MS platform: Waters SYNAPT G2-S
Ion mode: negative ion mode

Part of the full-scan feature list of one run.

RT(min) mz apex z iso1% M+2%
7.92 311.223 1.8e3 1 26 -
7.92 387.093 1.3e3 1 20 -
7.92 711.296 5.3e2 - - -
7.94 445.223 1.5e3 1 33 -
7.94 444.080 6.3e2 1 38 -
7.94 379.213 5.9e2 - - -
7.94 549.272 4.4e2 - - -
7.94 689.313 3.4e2 - - -
7.95 359.151 4.1e2 - - -
7.95 371.128 3.2e2 - - -
7.97 308.158 4.1e2 - - -
7.99 631.386 4.7e3 1 42 -
7.99 351.182 2.4e3 1 25 -
7.99 530.070 8.6e2 - - -
7.99 447.240 4.7e2 - - -
7.99 347.150 4.4e2 - - -
8.02 307.155 2.1e3 - - -
8.02 391.175 8.3e2 - - -
8.04 377.160 9.3e2 - - -
8.04 954.444 3.9e2 - - -
8.04 531.069 3.7e2 - - -
8.06 551.048 7.0e2 1 35 -
8.06 417.191 2.9e2 - - -
8.09 445.223 2.5e3 - - -
8.09 493.039 1.6e3 1 35 -
8.09 415.178 8.2e2 - - -
8.10 293.212 3.2e3 - - -
8.10 365.197 1.9e3 1 23 -
8.10 342.138 1.6e3 1 26 -
8.10 361.200 6.7e2 - - -
8.10 494.040 3.5e2 - - -
8.10 343.250 3.3e2 - - -
8.12 309.207 3.2e2 - - -
8.14 431.245 4.7e2 - - -
8.14 224.021 3.9e2 - - -
8.14 459.238 3.8e2 - - -
8.14 319.155 3.4e2 - - -
8.14 703.285 3.3e2 - - -
8.15 315.253 4.1e3 - - -
8.15 478.294 1.1e3 - - -
8.15 539.319 7.0e2 - - -
8.15 531.063 3.3e2 - - -
8.17 355.248 1.8e3 - - -
8.17 638.333 1.4e3 - - -
8.17 443.208 7.4e2 - - -
8.17 792.390 4.3e2 - - -
8.19 251.128 2.6e3 1 18 -
8.19 271.064 2.4e3 - - -
8.19 447.135 5.6e2 - - -
8.19 347.185 5.1e2 - - -
8.21 371.128 7.2e2 - - -
8.21 499.220 5.3e2 - - -
8.21 273.077 4.0e2 - - -
8.21 293.179 3.8e2 - - -
8.21 795.411 3.3e2 - - -
8.22 271.227 9.1e2 - - -
8.22 317.213 4.2e2 - - -
8.22 368.217 3.5e2 - - -
8.22 379.211 3.1e2 - - -
8.22 438.958 3.0e2 - - -
8.24 291.196 4.5e2 - - -
8.27 524.280 1.4e3 - - -
8.27 200.498 4.6e2 - - -
8.29 464.314 3.1e2 - - -
8.29 383.190 2.9e2 - - -
8.30 459.239 1.6e3 - - -
8.30 778.372 3.8e2 - - -
8.32 373.167 2.0e3 - - -
8.32 249.113 1.3e3 - - -
8.32 588.333 1.1e3 - - -
8.32 545.270 5.6e2 - - -
8.34 279.233 2.1e3 - - -
8.34 367.213 1.5e3 - - -
8.34 465.250 1.4e3 - - -
8.34 633.321 9.5e2 - - -
8.34 556.300 5.5e2 - - -
8.34 509.033 3.9e2 - - -
8.34 331.069 3.2e2 - - -
8.35 777.373 6.5e2 - - -
8.39 395.153 8.8e2 - - -
8.39 363.216 8.1e2 - - -
8.39 233.155 5.3e2 - - -
8.39 277.216 3.8e2 - - -
8.42 363.182 3.0e3 1 21 -
8.42 422.329 1.5e3 - - -
8.42 531.071 4.2e2 - - -
8.42 343.227 3.3e2 - - -
8.42 431.168 2.9e2 - - -
8.47 512.338 1.0e3 - - -
8.47 550.355 9.1e2 - - -
8.47 956.458 6.8e2 - - -
8.47 419.172 5.9e2 - - -
8.49 480.311 3.4e3 - - -
8.49 263.129 9.6e2 - - -
8.50 293.212 4.3e3 1 17 -
8.50 285.244 6.1e2 - - -
8.50 393.138 5.4e2 - - -
8.50 361.202 5.3e2 - - -
8.50 311.169 3.4e2 - - -
8.50 379.212 3.3e2 - - -
